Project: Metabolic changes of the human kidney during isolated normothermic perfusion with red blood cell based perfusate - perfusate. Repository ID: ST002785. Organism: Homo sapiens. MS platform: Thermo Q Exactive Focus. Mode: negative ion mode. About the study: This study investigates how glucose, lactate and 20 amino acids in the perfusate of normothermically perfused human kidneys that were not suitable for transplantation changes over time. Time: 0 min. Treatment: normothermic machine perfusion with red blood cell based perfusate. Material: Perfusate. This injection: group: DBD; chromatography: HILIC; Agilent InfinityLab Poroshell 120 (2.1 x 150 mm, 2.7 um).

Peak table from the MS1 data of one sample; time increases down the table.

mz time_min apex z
135.093 2.05 9.9e4 -
299.259 2.05 9.4e4 -
211.095 2.06 2.2e5 -
236.105 2.06 1.9e5 -
189.140 2.06 1.6e5 -
196.903 2.06 1.4e5 -
305.198 2.06 1.2e5 -
168.832 2.06 1.1e5 -
74.033 2.06 5.0e4 -
193.108 2.06 2.3e5 -
356.171 2.06 1.5e5 -
141.092 2.06 1.2e5 -
241.085 2.06 1.0e5 -
71.013 2.06 1.0e5 -
495.405 2.06 6.6e4 -
125.097 2.07 1.8e5 -
136.878 2.07 1.4e5 -
119.061 2.07 9.4e4 -
138.875 2.07 2.6e5 -
595.493 2.07 2.0e5 1
192.911 2.07 1.8e5 -
142.209 2.07 1.2e5 -
243.033 2.07 7.5e4 -
319.152 2.07 7.0e4 -
445.332 2.07 5.1e4 -
242.176 2.08 2.3e5 -
329.922 2.08 1.2e5 -
271.228 2.08 1.1e5 -
268.801 2.08 9.0e4 -
83.033 2.08 6.8e4 -
163.840 2.08 2.6e5 -
151.040 2.08 1.3e5 -
270.798 2.08 8.0e4 -
575.466 2.08 6.2e4 -
127.001 2.09 7.2e4 -
150.886 2.09 1.5e5 -
182.825 2.09 1.2e5 -
142.020 2.09 1.1e5 -
130.087 2.09 9.6e4 -
593.478 2.10 1.4e5 1
161.108 2.10 1.3e5 -
158.956 2.10 1.1e5 -
151.040 2.10 1.1e5 -
265.148 2.10 7.9e4 -
183.015 2.11 8.9e4 -
215.042 2.11 8.4e4 -
258.921 2.11 6.6e4 -
215.138 2.11 5.9e4 -
212.839 2.11 5.8e4 -
577.483 2.11 3.8e4 -
118.005 2.11 5.1e4 -
447.133 2.11 4.4e4 -
283.044 2.12 1.1e5 -
169.834 2.12 1.0e5 -
208.845 2.12 5.7e4 -
234.976 2.12 4.9e4 -
173.118 2.12 4.2e4 -
154.880 2.13 4.5e4 -
227.005 2.13 4.3e4 -
191.858 2.13 5.0e4 -
162.933 2.13 4.9e4 -
172.106 2.13 3.2e4 -
316.257 2.13 3.1e4 -
167.837 2.14 5.6e4 -
186.077 2.14 4.9e4 -
197.038 2.14 3.5e4 -
315.893 2.14 3.4e4 -
101.061 2.15 2.3e5 -
178.051 2.15 2.8e4 -
176.859 2.16 4.9e4 -
125.900 2.17 3.7e4 -
351.230 2.17 2.9e4 -
183.934 2.19 3.3e4 -
201.983 2.20 4.0e4 -
143.063 2.21 7.6e4 -
239.913 2.21 7.3e4 -
279.960 2.21 4.2e4 -
143.060 2.22 1.2e5 -
237.916 2.22 1.0e5 -
156.001 2.22 8.0e4 -
162.934 2.22 5.3e4 -
203.946 2.24 3.2e4 -
161.935 2.26 2.1e5 1
297.060 2.27 3.2e4 -
204.942 2.27 5.3e4 -
204.976 2.30 3.1e4 -
127.076 2.31 3.4e4 -
143.154 2.36 5.2e4 -
143.153 2.39 6.8e4 -
143.063 2.41 6.0e4 -
140.010 2.44 5.4e4 -
143.155 2.46 3.6e4 -
325.055 2.54 4.9e4 -
302.066 2.54 3.7e4 -
272.883 2.59 2.9e4 -
136.863 2.64 1.5e5 -
272.063 2.68 6.1e4 -
278.153 2.70 6.1e4 -
141.011 2.77 3.7e4 -
239.054 2.83 3.9e4 -
187.047 2.83 3.7e4 -
112.015 2.83 2.9e4 -
423.061 2.89 3.7e4 -
232.987 2.93 4.1e4 -
201.026 2.93 3.5e4 -
210.931 2.94 2.1e5 -
216.961 2.94 5.5e4 -
239.021 2.94 3.8e4 -
151.061 2.95 1.3e5 -
230.990 2.95 1.1e5 -
281.036 2.96 1.2e5 -
243.062 2.97 4.2e4 -
180.859 3.00 1.0e5 -
280.042 3.03 4.4e4 -
116.004 3.06 2.0e5 -
324.944 3.07 4.1e4 -
291.209 3.08 4.4e4 -
122.033 3.10 3.9e4 -
134.989 3.15 3.1e4 -
263.063 3.18 6.1e4 -
695.331 3.18 3.3e4 -
92.025 3.19 1.7e5 -
136.028 3.19 1.4e5 -
463.987 3.19 4.2e4 -
329.922 3.22 1.1e5 -
226.004 3.22 4.0e4 -
693.998 3.22 3.2e4 -
279.011 3.23 8.1e4 -
172.005 3.23 5.2e4 -
836.669 3.23 4.0e4 -
172.011 3.23 1.8e5 -
143.970 3.23 3.1e4 -
174.008 3.24 6.6e4 -
169.007 3.26 8.2e4 -
236.928 3.26 3.1e4 -
277.014 3.27 8.3e4 -
312.908 3.28 1.4e5 -
200.931 3.28 9.9e4 -
258.921 3.28 6.5e4 -
199.954 3.28 6.0e4 -
209.934 3.28 5.9e4 -
357.981 3.28 4.0e4 -
839.997 3.28 3.5e4 -
838.666 3.28 3.2e4 3
87.045 3.29 1.2e5 -
331.479 3.29 5.6e4 -
497.659 3.29 3.7e4 -
207.029 3.30 4.1e4 -
499.656 3.32 4.4e4 -
837.002 3.32 3.0e4 -
694.664 3.34 3.4e4 -
303.979 3.34 8.9e4 -
332.478 3.34 3.4e4 -
460.992 3.35 1.0e5 -
276.931 3.35 9.9e4 -
250.976 3.35 9.8e4 -
330.481 3.35 9.6e4 -
246.982 3.35 8.6e4 -
356.982 3.35 8.0e4 -
354.985 3.35 7.2e4 -
280.937 3.35 7.2e4 -
327.485 3.35 6.8e4 -
355.984 3.35 6.6e4 -
466.983 3.35 5.3e4 -
202.928 3.35 5.2e4 -
176.952 3.35 4.8e4 -
498.990 3.35 4.5e4 -
319.240 3.35 4.3e4 -
407.988 3.35 4.1e4 -
134.989 3.35 3.0e4 -
199.970 3.35 1.9e5 -
248.979 3.35 1.4e5 -
464.986 3.35 1.1e5 -
328.484 3.35 1.0e5 -
99.926 3.35 4.0e4 -
311.912 3.35 3.8e4 -
252.973 3.35 3.8e4 -
305.976 3.35 3.7e4 -
358.979 3.35 3.5e4 -
236.096 3.35 3.3e4 -
281.008 3.35 3.0e4 -
332.915 3.36 1.9e5 -
462.989 3.36 1.5e5 -
197.958 3.36 1.2e5 -
178.949 3.36 5.8e4 -
299.985 3.36 5.6e4 -
411.982 3.36 3.9e4 -
96.987 3.36 3.8e4 -
198.934 3.37 8.6e4 -
838.000 3.37 5.8e4 -
434.892 3.37 4.5e4 -
498.324 3.37 4.4e4 -
74.940 3.37 2.6e5 -
110.917 3.38 1.1e5 -
500.322 3.38 3.2e4 -
91.967 3.38 1.4e5 -
94.990 3.38 1.3e5 -
224.007 3.39 7.9e4 -
278.938 3.39 7.2e4 -
222.080 3.39 6.4e4 -
409.986 3.39 5.7e4 -
458.995 3.39 3.7e4 -
461.990 3.39 3.6e4 -
489.490 3.39 3.4e4 -
251.945 3.40 1.4e5 -
301.982 3.40 1.1e5 -
253.941 3.40 1.0e5 -
836.004 3.40 6.2e4 -
314.905 3.40 6.1e4 -
313.908 3.40 3.9e4 -
200.951 3.40 3.6e4 -
517.989 3.40 3.5e4 -
839.331 3.40 2.8e4 -
356.915 3.40 5.2e4 -
277.941 3.41 3.6e4 -
837.334 3.41 3.8e4 -
333.915 3.41 3.4e4 -
127.943 3.42 1.7e5 -
515.992 3.42 3.9e4 -
180.946 3.42 3.1e4 -
234.931 3.44 6.0e4 -
255.938 3.45 2.8e4 -
329.482 3.46 1.1e5 -
254.938 3.46 2.0e5 -
156.944 3.49 5.7e4 -
222.010 3.49 5.6e4 -
286.925 3.50 1.3e5 -
171.004 3.50 7.4e4 -
221.970 3.52 5.9e4 -
257.939 3.52 1.5e5 -
259.936 3.52 5.2e4 -
222.968 3.54 2.3e5 -
288.922 3.54 1.3e5 -
174.861 3.56 6.9e4 -
108.902 3.57 6.7e4 -
182.856 3.57 3.8e4 -
311.222 3.57 3.5e4 -
134.938 3.57 3.0e4 -
142.925 3.57 5.1e4 -
110.899 3.57 4.9e4 -
202.960 3.57 4.7e4 -
283.045 3.57 4.7e4 -
290.919 3.57 4.5e4 -
187.999 3.57 3.6e4 -
185.022 3.57 3.5e4 -
123.022 3.58 4.7e4 -
251.019 3.58 7.4e4 -
279.056 3.59 5.4e4 -
241.002 3.60 5.0e4 -
141.011 3.60 3.3e4 -
268.801 3.60 6.4e4 -
134.854 3.60 3.9e4 -
151.026 3.61 2.6e5 -
277.059 3.61 1.5e5 1
239.005 3.61 1.5e5 -
178.859 3.61 7.5e4 -
292.008 3.61 4.5e4 -
179.860 3.61 4.3e4 -
290.011 3.61 3.4e4 -
201.035 3.61 3.1e4 -
237.008 3.61 1.6e5 -
162.931 3.61 3.5e4 -
173.968 3.64 1.9e5 -
151.022 3.64 3.8e4 -
497.928 3.64 3.1e4 -
149.025 3.64 1.1e5 -
270.798 3.64 5.2e4 -
437.972 3.65 6.3e4 -
134.936 3.65 4.4e4 -
134.047 3.65 2.9e4 -
215.042 3.66 1.2e5 -
183.016 3.66 5.5e4 -
201.983 3.66 5.0e4 -
140.010 3.66 5.7e4 -
267.036 3.67 4.2e4 -
134.852 3.67 3.9e4 -
337.034 3.67 1.1e5 -
297.063 3.67 1.0e5 -
299.061 3.67 7.1e4 -
154.881 3.67 6.4e4 -
265.039 3.67 4.5e4 -
380.013 3.68 1.7e5 -
266.804 3.68 4.4e4 -
384.007 3.68 3.4e4 -
166.022 3.69 1.5e5 -
263.084 3.69 1.6e5 -
157.976 3.69 3.1e4 -
199.038 3.70 8.2e4 -
208.845 3.70 5.6e4 -
336.041 3.70 3.3e4 -
152.883 3.71 1.9e5 -
210.842 3.71 7.6e4 -
143.071 3.71 6.5e4 -
228.803 3.71 5.1e4 -
134.852 3.71 4.9e4 -
125.024 3.71 3.7e4 -
235.068 3.71 3.3e4 -
229.119 3.71 7.9e4 -
231.802 3.71 5.1e4 -
187.097 3.71 3.0e4 -
150.886 3.72 1.7e5 -
131.071 3.72 6.9e4 -
212.839 3.72 4.4e4 -
360.059 3.72 3.3e4 -
162.940 3.72 3.0e4 -
205.987 3.72 3.5e4 -
355.022 3.72 3.3e4 -
112.020 3.74 6.6e4 -
141.923 3.74 3.8e4 -
232.801 3.76 4.2e4 -
105.019 3.76 3.7e4 -
439.969 3.77 6.3e4 -
236.799 3.77 6.1e4 -
134.854 3.77 3.8e4 -
234.797 3.77 2.8e4 -
235.800 3.77 2.8e4 -
147.049 3.78 3.0e4 -
230.801 3.79 6.6e4 -
138.890 3.79 1.0e5 -
382.010 3.80 1.3e5 -
158.941 3.80 3.3e4 -
233.799 3.81 4.0e4 -
262.090 3.82 4.4e4 -
140.010 3.82 3.4e4 -
357.019 3.82 3.1e4 -
259.820 3.82 6.7e4 -
258.821 3.82 6.6e4 -
234.802 3.82 5.4e4 -
243.135 3.82 4.1e4 -
112.084 3.84 7.1e4 -
261.822 3.85 8.2e4 -
263.817 3.85 5.0e4 -
140.010 3.85 4.0e4 -
232.802 3.87 3.9e4 -
189.113 3.87 3.9e4 -
238.801 3.87 3.1e4 -
126.031 3.87 7.6e4 -
112.019 3.87 7.2e4 -
257.820 3.88 6.8e4 -
134.937 3.88 5.1e4 -
255.822 3.89 5.8e4 -
260.819 3.89 3.7e4 -
179.902 3.90 5.2e4 -
278.038 3.90 3.6e4 -
134.852 3.92 4.8e4 -
119.986 3.93 4.6e4 -
157.036 3.94 1.1e5 -
112.084 3.94 7.3e4 -
105.019 3.94 3.8e4 -
235.864 3.94 3.4e4 -
112.020 3.96 7.9e4 -
114.056 3.96 6.9e4 -
105.019 3.98 3.6e4 -
129.056 3.99 2.2e5 1
172.072 3.99 2.1e5 -
118.969 4.00 5.6e4 -
176.050 4.00 3.4e4 -
117.056 4.01 7.7e4 -
110.036 4.01 6.1e4 -
134.854 4.03 3.8e4 -
211.977 4.03 1.7e5 -
183.097 4.03 5.7e4 -
105.019 4.03 3.5e4 -
153.868 4.04 5.5e4 -
158.057 4.05 5.3e4 -
148.970 4.05 3.8e4 -
194.054 4.05 3.3e4 -
144.030 4.06 5.6e4 -
177.905 4.07 7.3e4 -
105.019 4.07 4.1e4 -
174.887 4.08 6.1e4 -
181.072 4.11 4.9e4 -
134.938 4.11 3.2e4 -
209.129 4.11 3.2e4 -
121.944 4.12 1.8e5 -
112.021 4.12 4.3e4 -
92.034 4.19 6.0e4 -
124.984 4.19 4.4e4 -
388.877 4.22 3.3e4 1
237.861 4.22 2.9e4 -
129.019 4.23 3.4e4 -
178.051 4.24 3.8e4 -
193.854 4.28 4.8e4 -
407.033 4.32 6.0e4 -
214.022 4.33 3.7e4 -
330.918 4.35 1.2e5 1
201.906 4.35 5.0e4 -
157.976 4.36 4.1e4 -
81.046 4.37 6.5e4 -
304.078 4.39 3.8e4 -
138.056 4.41 2.9e4 -
204.924 4.45 3.6e4 -
316.890 4.48 4.9e4 -
221.104 4.48 1.9e5 -
301.238 4.48 2.9e4 -
123.056 4.51 2.3e5 -
214.047 4.52 4.6e4 -
196.903 4.54 2.8e4 -
166.054 4.58 1.6e5 -
147.004 4.61 5.2e4 -
